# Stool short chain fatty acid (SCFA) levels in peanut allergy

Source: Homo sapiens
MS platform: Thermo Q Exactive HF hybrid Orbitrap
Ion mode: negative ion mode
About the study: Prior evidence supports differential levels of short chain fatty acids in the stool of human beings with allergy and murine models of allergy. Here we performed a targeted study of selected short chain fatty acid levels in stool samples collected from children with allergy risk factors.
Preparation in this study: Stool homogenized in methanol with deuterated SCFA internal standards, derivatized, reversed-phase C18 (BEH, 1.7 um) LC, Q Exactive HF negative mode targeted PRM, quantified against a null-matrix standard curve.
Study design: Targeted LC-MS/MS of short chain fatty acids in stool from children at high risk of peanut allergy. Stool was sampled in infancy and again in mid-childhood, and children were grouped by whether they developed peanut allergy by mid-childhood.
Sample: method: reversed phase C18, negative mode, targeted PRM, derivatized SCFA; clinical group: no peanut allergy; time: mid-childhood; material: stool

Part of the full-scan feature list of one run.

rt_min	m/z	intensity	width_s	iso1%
8.35	246.9363	1.3e4	60	-
8.35	210.9495	6.0e3	11	-
8.35	307.1413	3.3e4	3	17
8.35	248.0677	6.5e3	3	-
8.35	370.1369	6.1e3	2	-
8.36	248.9094	8.1e3	50	-
8.36	369.9058	7.7e3	12	-
8.36	249.9048	7.3e3	58	-
8.36	366.8749	6.1e3	3	-
8.36	339.1135	5.8e3	2	-
8.37	463.1224	1.3e4	3	-
8.37	179.9804	6.2e3	5	-
8.37	207.0658	1.0e4	10	-
8.37	261.0591	9.3e3	7	-
8.37	207.9756	8.5e3	60	-
8.37	171.8312	7.5e3	5	-
8.37	390.9017	5.5e3	9	-
8.37	259.9094	5.4e3	6	-
8.38	403.8785	8.1e3	43	-
8.38	385.9392	6.0e3	22	-
8.38	159.8930	5.9e3	7	-
8.38	369.8611	5.8e3	26	-
8.38	417.9253	5.7e3	7	-
8.38	314.9241	5.8e3	3	-
8.38	433.8368	5.5e3	4	-
8.38	244.8880	5.3e3	4	-
8.39	214.1071	8.8e3	54	-
8.39	263.8895	5.3e3	14	-
8.39	154.9178	1.4e4	48	-
8.39	325.9012	1.1e4	32	-
8.39	360.8580	6.0e3	4	-
8.40	297.9008	1.2e4	25	-
8.40	242.8746	8.3e3	10	-
8.40	322.9044	6.7e3	56	-
8.40	331.9326	2.4e4	63	-
8.40	458.1434	2.0e4	3	-
8.40	171.0267	9.1e3	22	-
8.40	267.8869	6.1e3	9	-
8.41	365.8891	7.2e3	4	-
8.41	464.8787	6.4e3	54	-
8.41	341.1065	1.0e4	9	-
8.41	325.1116	7.8e3	8	-
8.42	384.1854	2.1e4	3	21
8.42	413.0887	1.1e4	3	-
8.42	248.8998	1.1e4	22	-
8.42	255.0332	6.1e3	27	-
8.42	317.1951	5.8e3	1	-
8.42	222.9109	5.4e3	10	-
8.42	385.9761	1.2e4	3	-
8.42	378.1873	9.6e3	3	-
8.42	415.0864	8.4e3	3	-
8.42	193.9261	5.7e3	13	-
8.43	277.8768	1.1e4	54	-
8.43	180.9298	7.3e3	6	-
8.43	174.9143	1.3e4	2	-
8.43	199.9207	1.0e4	61	-
8.43	368.1657	9.7e3	2	-
8.43	235.8619	8.3e3	3	-
8.43	257.1395	1.1e4	9	-
8.43	188.9325	7.9e3	41	-
8.44	259.1552	1.1e4	5	-
8.44	409.1307	5.6e3	5	-
8.44	338.0997	6.9e3	3	-
8.45	443.8656	1.4e4	62	-
8.45	156.8945	8.0e3	60	-
8.45	234.7612	5.8e3	6	-
8.46	475.0754	9.3e3	3	-
8.46	345.9019	6.1e3	14	-
8.46	219.9229	1.0e4	3	-
8.46	230.7661	7.4e3	8	-
8.46	391.1767	6.1e3	5	-
8.46	306.9377	5.7e3	5	-
8.46	180.9229	5.6e3	8	-
8.47	174.9141	1.3e4	2	-
8.47	418.1140	1.0e4	3	-
8.47	399.9200	8.8e3	60	-
8.47	235.8614	9.2e3	3	-
8.47	180.9294	7.0e3	3	-
8.47	238.0467	5.9e3	3	-
8.47	162.9116	5.5e3	43	-
8.47	353.1430	1.5e4	4	-
8.48	437.8487	6.7e3	60	-
8.48	215.0921	6.1e3	43	-
8.48	174.9966	1.3e4	3	-
8.48	229.1079	9.6e3	59	-
8.48	292.9869	6.9e3	57	-
8.48	245.1604	5.3e3	14	-
8.49	243.1600	7.2e3	11	-
8.49	361.8724	2.2e4	86	-
8.49	411.1463	1.8e4	6	-
8.50	234.9116	2.5e4	63	-
8.50	306.0733	1.5e4	3	-
8.50	171.8312	5.8e3	4	-
8.50	179.9020	5.8e3	3	-
8.50	368.0866	1.5e4	3	-
8.50	216.9368	1.4e4	61	-
8.50	414.0923	9.8e3	3	-
8.50	223.2012	8.5e3	2	-
8.50	396.9899	5.6e3	1	-
8.50	433.8369	5.4e3	9	-
8.51	224.9989	1.4e4	61	-
8.51	345.8644	5.6e3	4	-
8.51	190.9040	5.5e3	21	-
8.51	228.9938	8.2e3	27	-
8.51	171.8310	7.0e3	1	-
8.51	225.9153	6.3e3	57	-
8.51	420.8414	1.2e4	61	-
8.51	402.8989	6.0e3	17	-
8.51	411.8549	5.5e3	5	-
8.52	265.9106	1.7e4	60	-
8.52	241.8824	1.4e4	59	-
8.53	222.8857	8.9e3	27	-
8.53	373.1559	7.9e3	2	-
8.53	346.1369	5.4e3	2	-
8.53	163.8965	2.3e4	60	-
8.53	370.1369	1.3e4	3	-
8.53	317.8923	7.0e3	59	-
8.53	343.1178	5.8e3	2	-
8.54	309.8796	1.2e4	60	-
8.54	235.8617	9.4e3	5	-
8.54	180.9294	7.1e3	6	-
8.54	365.8890	5.6e3	2	-
8.54	171.8306	5.5e3	3	-
8.54	184.8951	5.4e3	3	-
8.54	174.9143	1.3e4	5	-
8.54	355.1951	6.6e3	41	-
8.55	442.1121	8.6e3	3	-
8.55	294.1098	8.0e3	4	-
8.56	315.1110	1.3e4	3	-
8.56	204.9562	5.8e3	2	-
8.56	266.9100	5.7e3	52	-
8.56	252.1150	3.1e4	3	-
8.56	190.9466	7.8e3	14	-
8.56	488.8290	6.1e3	23	-
8.57	298.1206	2.3e4	3	-
8.57	174.9966	1.3e4	3	-
8.57	288.0919	7.1e3	3	-
8.57	463.8962	6.2e3	20	-
8.57	430.9285	5.8e3	9	-
8.58	222.9108	6.6e3	46	-
8.58	239.9349	5.4e3	5	-
8.58	255.1238	1.2e4	11	-
8.58	187.0605	7.0e3	12	-
8.58	433.1282	5.7e3	15	-
8.58	297.0803	5.3e3	8	-
8.59	331.1553	8.2e3	9	-
8.59	273.9234	5.5e3	12	-
8.60	297.1167	1.4e4	6	-
8.60	174.9144	1.3e4	2	-
8.60	180.9298	7.6e3	4	-
8.60	343.8937	5.7e3	5	-
8.60	411.8551	5.4e3	2	-
8.61	365.8892	6.0e3	3	-
8.61	339.9085	9.0e3	45	-
8.61	351.9010	5.9e3	7	-
8.62	177.0549	8.0e3	3	-
8.62	463.1224	7.9e3	4	-
8.62	171.8312	7.7e3	5	-
8.63	247.0836	1.5e4	3	-
8.63	293.0893	7.0e3	3	-
8.64	447.2216	1.1e4	15	-
8.64	172.0972	9.5e3	62	-
8.64	320.9037	8.4e3	59	-
8.64	371.1173	6.6e3	5	-
8.65	171.8311	6.5e3	2	-
8.65	180.8122	5.3e3	11	-
8.65	222.0517	3.1e4	3	-
8.65	185.0425	6.1e3	9	-
8.66	353.1429	1.1e4	8	-
8.66	227.0380	7.0e3	58	-
8.66	199.0583	9.8e3	60	-
8.66	265.1480	9.3e3	59	-
8.66	230.7660	9.1e3	5	-
8.66	328.8946	6.4e3	36	-
8.67	174.9141	1.3e4	5	-
8.67	235.8612	9.0e3	5	-
8.67	180.9291	7.2e3	6	-
8.67	316.8970	5.7e3	9	-
8.67	243.9560	5.5e3	10	-
8.67	223.2011	1.1e4	3	-
8.67	486.0081	7.7e3	2	-
8.67	179.9804	5.7e3	7	-
8.67	212.1005	2.6e4	15	-
8.67	456.1275	1.5e4	3	-
8.67	307.8905	1.3e4	17	-
8.67	348.1338	1.1e4	3	-
8.67	485.0831	1.1e4	3	-
8.67	447.0620	6.4e3	3	-
8.67	343.8938	5.8e3	7	-
8.68	346.1368	3.2e4	3	-
8.68	487.0027	3.0e4	3	20
8.68	445.0648	2.3e4	3	-
8.68	373.0903	2.0e4	3	-
8.68	472.0837	1.3e4	2	-
8.68	287.9057	6.8e3	59	-
8.68	223.9180	6.6e3	5	-
8.68	202.9178	5.4e3	11	-
8.68	485.9945	2.9e4	4	-
8.68	352.8538	2.6e4	63	-
8.68	378.1476	2.1e4	3	-
8.68	167.1069	1.3e4	14	-
8.68	347.0725	9.5e3	16	-
8.68	234.7613	6.6e3	6	-
8.69	491.0704	1.1e4	3	-
8.69	485.0734	8.6e3	3	-
8.69	247.0741	7.9e3	15	-
8.69	487.9919	5.9e3	3	-
8.69	365.8891	6.8e3	2	-
8.69	234.0518	5.3e3	3	-
8.70	219.9229	3.1e4	5	-
8.70	166.9258	6.7e3	19	-
8.70	330.1464	6.0e3	4	-
8.70	180.9228	5.7e3	13	-
8.70	257.1031	3.2e4	16	-
8.70	178.8147	1.7e4	28	-
8.70	232.7636	1.1e4	6	-
8.70	417.9253	5.5e3	7	-
8.71	259.1187	5.4e3	3	-
8.71	365.1405	2.4e4	60	17
8.71	221.9207	1.8e4	5	-
8.71	327.1100	8.3e3	2	-
8.71	307.1414	5.9e3	3	-
8.71	268.8685	5.5e3	4	-
8.71	329.1430	3.0e4	7	-
8.71	362.8758	9.4e3	62	-
8.71	241.1322	6.4e3	3	-
8.71	212.9104	6.2e3	17	-
8.72	283.1010	7.1e3	7	-
8.73	187.8729	6.6e3	14	-
8.73	263.8894	6.1e3	26	-
8.73	171.8311	6.7e3	4	-
8.74	269.1396	6.1e3	10	-
8.74	409.1305	5.9e3	9	-
8.74	255.1238	5.4e3	13	-
8.74	322.8932	5.8e3	3	-
8.74	288.1030	5.5e3	10	-
8.75	343.8672	1.4e4	61	-
8.75	198.0927	1.2e4	3	-
8.75	171.8310	7.0e3	1	-
8.75	193.9316	5.6e3	34	-
8.76	170.8324	7.7e3	32	-
8.76	356.1621	5.3e3	6	-
8.76	373.1505	1.1e4	7	-
8.76	217.1633	9.1e3	3	-
8.76	463.1746	6.1e3	2	-
8.76	488.8289	6.0e3	20	-
8.78	316.8874	5.9e3	7	-
8.78	387.8759	5.7e3	27	-
8.78	369.8611	5.7e3	8	-
8.78	224.9211	1.1e4	61	-
8.79	386.1189	1.1e4	3	-
8.79	425.1620	9.7e3	7	-
8.79	180.9291	7.7e3	11	-
8.79	316.9061	7.5e3	24	-
8.79	365.8890	7.0e3	5	-
8.79	411.8550	5.8e3	6	-
8.79	269.0563	5.3e3	12	-
8.79	174.9137	1.4e4	6	-
8.79	235.8607	9.3e3	6	-
8.79	356.1115	9.1e3	2	-
8.79	181.0862	6.1e3	5	-
8.79	165.0548	5.9e3	21	-
8.80	458.1435	5.6e3	2	-
8.81	282.9536	6.0e3	44	-
8.82	236.0675	6.0e3	2	-
8.82	359.1708	5.5e3	7	-
8.82	213.1128	8.5e3	16	-
8.83	233.9465	9.1e3	60	-
8.83	184.8950	5.6e3	7	-
8.83	468.8968	5.4e3	4	-
8.84	169.8328	1.7e4	32	-
8.84	171.8310	6.5e3	4	-
8.85	267.8730	1.7e4	3	-
8.85	363.7741	1.2e4	3	-
8.85	361.7763	7.9e3	4	-
8.85	271.1553	5.5e3	5	-
8.85	299.9191	2.1e4	71	-
8.85	365.7712	6.7e3	3	-
8.85	159.9809	6.6e3	60	-
8.85	314.9241	6.0e3	6	-
8.85	181.0862	5.5e3	4	-
8.85	465.2468	1.4e4	4	-
8.86	477.1903	1.5e4	2	-
8.86	349.1093	7.1e3	5	-
8.86	273.1345	6.2e3	13	-
8.86	416.2294	7.1e3	3	-
8.86	411.8939	6.4e3	56	-
8.86	482.2373	5.9e3	4	-
8.87	257.1395	1.4e4	8	-
8.87	345.1708	7.8e3	4	-
8.87	174.9962	1.3e4	7	-
8.87	209.9185	7.7e3	58	-
8.87	154.0136	5.9e3	5	-
8.88	227.1285	8.7e3	9	-
8.88	425.1256	7.2e3	15	-
8.89	171.8311	6.7e3	3	-
8.90	343.1222	2.8e4	25	19
8.91	366.8750	5.3e3	13	-
8.92	257.8191	9.7e3	58	-
8.92	295.8818	5.5e3	8	-
8.93	314.1514	1.9e4	6	-
8.93	339.1635	1.2e4	34	-
8.93	171.8311	7.2e3	2	-
8.93	322.1661	5.6e3	2	-
8.93	190.0139	5.5e3	2	-
8.93	315.1443	6.4e3	7	-
8.94	276.1606	1.3e4	3	-
8.94	217.1633	1.1e4	2	-
8.94	381.1355	1.5e4	5	-
8.95	269.0854	5.5e3	5	-
8.96	387.1147	5.6e3	5	-
8.96	313.1117	1.5e4	5	-
8.96	174.9966	1.3e4	3	-
8.96	185.9154	1.2e4	61	-
8.96	402.1187	6.1e3	1	-
8.96	387.8758	6.0e3	8	-
8.97	267.8480	1.0e4	58	-
8.97	390.8746	7.3e3	57	-
8.97	324.1726	1.9e4	3	-
8.97	469.1091	1.8e4	2	-
8.97	219.9228	6.8e3	3	-
8.97	377.2183	5.4e3	10	-
8.98	433.1281	6.3e3	7	-
8.98	359.1707	6.2e3	8	-
8.98	439.1411	6.2e3	10	-
8.98	193.9316	6.0e3	23	-
8.98	174.9139	1.3e4	2	-
8.98	372.1569	1.2e4	22	-
8.98	235.8610	1.0e4	2	-
8.98	297.1166	7.9e3	10	-
8.98	179.9804	5.4e3	29	-
8.99	323.9094	1.1e4	60	-
8.99	425.1619	9.4e3	6	-
8.99	361.2023	6.2e3	2	-
8.99	294.9853	8.4e3	9	-
8.99	154.0136	5.9e3	19	-
9.00	411.0373	2.2e4	3	-
9.00	293.8849	1.4e4	61	-
9.00	371.1173	8.6e3	4	-
9.00	210.9832	6.7e3	6	-
9.00	159.1017	1.6e4	15	-
9.00	275.9061	8.8e3	10	-
9.00	305.0984	8.6e3	4	-
9.00	180.0295	8.4e3	16	-
9.00	187.9412	7.6e3	59	-
9.00	243.9560	5.9e3	32	-
9.01	364.0140	3.1e4	2	-
9.01	267.1122	2.8e4	3	-
9.01	366.0115	1.6e4	3	-
9.01	364.0918	1.4e4	3	-
9.01	384.0507	1.1e4	3	-
9.01	235.9915	9.3e3	3	-
9.01	259.1552	7.7e3	5	-
9.01	310.8622	5.8e3	12	-
9.01	168.0294	5.3e3	15	-
9.01	396.0726	1.8e4	3	-
9.01	324.0734	1.6e4	3	-
9.01	479.0249	1.2e4	3	-
9.01	380.1078	1.0e4	3	-
9.01	274.9603	9.0e3	60	-
9.01	168.9481	6.1e3	14	-
9.01	368.0399	5.7e3	2	-
9.01	322.8869	1.2e4	61	-
9.02	367.0005	1.2e4	3	-
9.02	336.1678	8.2e3	3	-
9.02	230.7660	7.4e3	7	-
9.02	234.7612	7.2e3	6	-
9.02	180.9228	5.5e3	3	-
9.02	198.0788	5.4e3	5	-
9.02	197.9225	1.8e4	61	-
9.02	344.1445	1.5e4	2	-
9.02	232.7637	8.4e3	8	-
9.03	341.1257	2.8e4	3	20
9.03	204.9562	5.8e3	15	-
9.03	316.8875	5.7e3	3	-
9.03	273.1709	5.3e3	5	-
9.04	342.1463	2.2e4	5	-
9.04	409.1305	1.3e4	5	-
9.04	250.9647	9.2e3	59	-
9.04	187.8729	5.9e3	16	-
9.04	174.9142	1.3e4	5	-
9.04	235.8615	9.5e3	5	-
9.04	180.9293	7.7e3	13	-
9.04	365.8891	5.6e3	3	-
9.05	210.9366	7.0e3	46	-
9.05	171.8312	7.0e3	6	-
9.05	322.8932	5.5e3	5	-
9.06	314.8741	1.2e4	46	-
9.06	255.8220	9.2e3	59	-
9.06	343.1388	6.2e3	5	-
9.06	193.0993	6.4e3	4	-
9.07	311.0961	2.4e4	6	-
9.07	345.8644	5.4e3	3	-
9.08	190.9466	9.2e3	34	-
9.08	174.9962	1.4e4	6	-
9.08	174.0013	7.6e3	60	-
9.09	173.1176	7.6e3	47	-
9.09	181.9369	6.4e3	14	-
9.09	355.1587	2.4e4	28	22
9.09	166.9258	6.4e3	10	-
